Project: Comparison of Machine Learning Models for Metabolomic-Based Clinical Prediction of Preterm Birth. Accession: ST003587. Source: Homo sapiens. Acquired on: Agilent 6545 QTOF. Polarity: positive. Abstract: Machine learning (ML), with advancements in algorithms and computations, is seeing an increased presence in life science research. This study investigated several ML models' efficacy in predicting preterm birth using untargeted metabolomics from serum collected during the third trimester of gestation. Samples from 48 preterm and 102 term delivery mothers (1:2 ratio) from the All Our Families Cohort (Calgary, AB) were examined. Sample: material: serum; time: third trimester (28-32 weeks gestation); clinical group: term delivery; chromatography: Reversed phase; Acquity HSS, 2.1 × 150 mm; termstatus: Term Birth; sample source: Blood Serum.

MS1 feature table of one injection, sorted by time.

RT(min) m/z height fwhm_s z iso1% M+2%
3.27 105.526 6.7e2 4 - - -
3.27 185.114 1.5e3 4 - - -
3.27 491.655 6.3e2 3 - - -
3.27 164.068 6.0e2 8 - - -
3.27 244.128 5.2e2 4 - - -
3.27 302.129 4.7e2 11 - - -
3.28 111.080 7.8e2 13 - - -
3.28 196.095 5.5e2 14 - - -
3.29 250.105 1.5e3 3 - - -
3.30 209.078 2.0e3 5 - - -
3.30 309.180 1.1e3 3 - - -
3.30 222.112 6.5e2 7 - - -
3.30 124.015 5.1e2 14 - - -
3.31 191.092 2.2e3 3 - - -
3.31 194.079 9.9e2 4 - - -
3.31 187.076 6.7e2 2 - - -
3.32 265.115 1.1e3 6 - - -
3.32 192.098 5.4e2 4 - - -
3.33 225.073 1.8e3 9 - - -
3.33 287.109 9.4e2 4 - - -
3.34 199.058 2.8e3 4 - - -
3.34 243.083 2.7e3 6 - - -
3.34 268.116 2.4e3 11 1 17 -
3.34 195.074 1.2e3 3 - - -
3.34 152.107 6.1e2 4 - - -
3.34 197.128 5.4e2 3 - - -
3.34 115.076 6.6e2 4 - - -
3.34 180.101 5.3e2 8 - - -
3.34 98.536 4.9e2 4 - - -
3.34 324.141 4.8e2 4 - - -
3.34 329.090 4.7e2 3 - - -
3.34 262.127 4.5e2 3 - - -
3.35 542.293 3.2e3 3 1 22 -
3.35 182.078 1.8e3 4 - - -
3.35 277.115 9.4e2 7 - - -
3.35 201.043 8.0e2 4 - - -
3.35 89.530 7.0e2 4 - - -
3.35 121.539 6.4e2 5 - - -
3.35 264.039 6.1e2 4 - - -
3.35 164.061 5.9e2 2 - - -
3.35 98.975 5.6e2 2 - - -
3.35 269.030 5.2e2 4 - - -
3.35 145.086 2.5e3 4 - - -
3.35 363.132 2.2e3 3 1 14 -
3.35 167.997 2.1e3 4 - - -
3.35 167.068 1.3e3 4 - - -
3.35 109.064 1.2e3 4 - - -
3.35 57.069 9.7e2 3 - - -
3.35 110.012 8.6e2 5 - - -
3.35 103.528 8.1e2 3 - - -
3.35 228.124 7.3e2 5 - - -
3.35 105.016 6.9e2 4 - - -
3.35 391.130 6.4e2 2 - - -
3.35 138.044 5.8e2 3 - - -
3.35 357.089 5.2e2 3 - - -
3.36 173.065 1.2e3 3 - - -
3.36 124.042 1.2e3 4 - - -
3.36 133.047 7.0e2 4 - - -
3.36 139.073 6.8e2 3 - - -
3.36 124.009 6.1e2 4 - - -
3.36 129.038 5.0e2 4 - - -
3.36 242.069 6.6e2 4 - - -
3.37 432.209 2.1e3 5 1 21 -
3.37 334.173 1.1e3 3 - - -
3.37 275.084 1.0e3 4 - - -
3.37 171.099 9.8e2 4 - - -
3.37 351.151 9.5e2 6 - - -
3.37 293.090 9.0e2 4 - - -
3.37 184.097 1.9e3 3 - - -
3.37 425.188 1.7e3 2 - - -
3.37 202.108 1.2e3 4 - - -
3.37 170.081 7.6e2 3 - - -
3.37 349.139 5.7e2 6 - - -
3.37 203.028 5.4e2 5 - - -
3.38 367.183 2.3e3 5 - - -
3.38 70.012 1.4e3 68 - - -
3.38 202.047 8.8e2 4 - - -
3.38 163.034 7.8e2 4 - - -
3.38 328.138 5.2e2 3 - - -
3.39 395.178 1.2e3 5 - - -
3.39 521.334 9.0e2 3 - - -
3.39 437.311 5.2e2 2 - - -
3.39 321.141 2.0e3 3 1 25 -
3.39 211.144 1.1e3 4 - - -
3.39 255.120 1.0e3 4 - - -
3.39 299.159 8.4e2 4 - - -
3.39 409.193 6.5e2 5 - - -
3.39 298.096 4.7e2 2 - - -
3.40 120.081 1.5e3 5 - - -
3.40 294.142 6.6e2 5 - - -
3.40 316.162 5.1e2 5 - - -
3.40 178.084 3.0e3 6 - - -
3.40 225.122 1.2e3 2 - - -
3.40 267.170 5.9e2 3 - - -
3.41 187.088 3.0e3 3 - - -
3.41 239.148 1.8e3 3 - - -
3.41 102.091 7.1e2 4 - - -
3.41 323.100 6.1e2 3 - - -
3.41 256.175 5.8e2 3 - - -
3.41 139.051 8.4e2 3 - - -
3.41 156.102 6.0e2 12 - - -
3.41 320.165 4.5e2 6 - - -
3.42 223.144 9.6e2 3 - - -
3.42 107.541 7.8e2 3 - - -
3.42 87.028 7.2e2 4 - - -
3.42 73.065 7.0e2 3 - - -
3.42 167.001 2.9e3 4 - - -
3.42 104.517 1.6e3 4 - - -
3.42 219.054 1.3e3 4 - - -
3.42 259.048 7.2e2 4 - - -
3.42 89.060 5.8e2 3 - - -
3.42 120.531 5.0e2 6 - - -
3.42 307.113 4.7e2 2 - - -
3.43 111.044 3.3e3 3 - - -
3.43 144.102 1.0e3 5 - - -
3.43 180.064 7.0e2 6 - - -
3.43 130.028 6.7e2 4 - - -
3.43 208.028 5.4e2 3 - - -
3.43 181.072 2.4e3 3 - - -
3.43 205.044 1.7e3 3 - - -
3.43 151.036 5.7e2 7 - - -
3.43 548.379 5.1e2 8 - - -
3.44 117.102 2.5e3 3 - - -
3.44 299.109 6.2e2 4 - - -
3.44 346.173 5.9e2 5 - - -
3.45 241.155 7.9e2 4 - - -
3.45 693.366 6.4e2 3 - - -
3.45 139.083 5.1e2 4 - - -
3.45 542.293 2.7e3 3 - - -
3.45 478.251 2.6e3 3 1 21 -
3.45 257.099 2.1e3 6 1 12 -
3.45 239.141 9.9e2 3 - - -
3.45 152.082 5.2e2 3 - - -
3.45 198.076 5.0e2 5 - - -
3.45 420.210 4.9e2 8 - - -
3.46 394.233 2.5e3 10 1 25 -
3.46 302.147 1.3e3 3 - - -
3.46 117.057 9.4e2 4 - - -
3.46 267.133 8.4e2 5 - - -
3.46 295.158 5.6e2 6 - - -
3.46 409.187 2.3e3 3 1 21 -
3.46 275.109 2.2e3 4 - - -
3.46 441.331 2.2e3 3 1 32 -
3.46 143.072 1.9e3 4 - - -
3.46 379.183 1.4e3 3 - - -
3.46 270.095 1.0e3 3 - - -
3.46 142.539 7.0e2 4 - - -
3.46 635.324 6.6e2 2 - - -
3.46 115.054 6.1e2 5 - - -
3.46 447.132 5.3e2 2 - - -
3.46 589.307 4.8e2 1 - - -
3.47 209.078 3.3e3 4 1 12 -
3.47 249.061 1.8e3 4 - - -
3.47 160.076 1.1e3 4 - - -
3.47 142.065 1.0e3 3 - - -
3.47 289.049 8.9e2 4 - - -
3.47 91.054 5.9e2 4 - - -
3.47 446.238 4.6e2 4 - - -
3.47 130.065 2.0e3 4 1 13 -
3.47 335.090 5.5e2 5 - - -
3.48 229.104 3.2e3 5 1 11 -
3.48 431.225 1.5e3 3 - - -
3.48 256.116 5.6e2 5 - - -
3.48 301.125 2.0e3 5 - - -
3.48 515.282 1.2e3 3 1 35 -
3.49 200.090 1.3e3 5 - - -
3.49 217.068 8.9e2 4 - - -
3.49 367.127 4.7e2 3 - - -
3.50 161.065 1.6e3 3 - - -
3.50 237.109 9.0e2 5 - - -
3.50 235.105 7.1e2 4 - - -
3.50 114.091 1.1e3 3 - - -
3.50 464.235 9.1e2 8 - - -
3.50 283.174 7.4e2 4 - - -
3.50 197.128 6.0e2 7 - - -
3.51 269.099 7.8e2 13 - - -
3.51 321.150 5.4e2 6 - - -
3.51 289.125 1.1e3 4 - - -
3.51 172.052 7.4e2 3 - - -
3.51 299.113 5.3e2 3 - - -
3.52 185.114 1.8e3 3 - - -
3.52 297.093 5.1e2 5 - - -
3.52 236.128 3.2e3 3 1 16 -
3.52 255.132 6.1e2 5 - - -
3.52 113.023 5.7e2 3 - - -
3.52 240.122 5.2e2 6 - - -
3.53 193.084 1.8e3 4 - - -
3.53 281.112 8.1e2 3 - - -
3.53 167.031 5.8e2 5 - - -
3.53 127.039 5.2e2 5 - - -
3.53 177.049 5.0e2 3 - - -
3.53 237.159 1.7e3 4 - - -
3.53 173.108 1.3e3 3 - - -
3.53 102.091 9.8e2 3 - - -
3.53 189.123 9.1e2 3 - - -
3.53 309.180 7.5e2 7 - - -
3.53 258.109 4.7e2 4 - - -
3.54 445.241 3.2e3 3 1 22 -
3.54 167.068 1.3e3 4 - - -
3.54 253.154 1.1e3 4 - - -
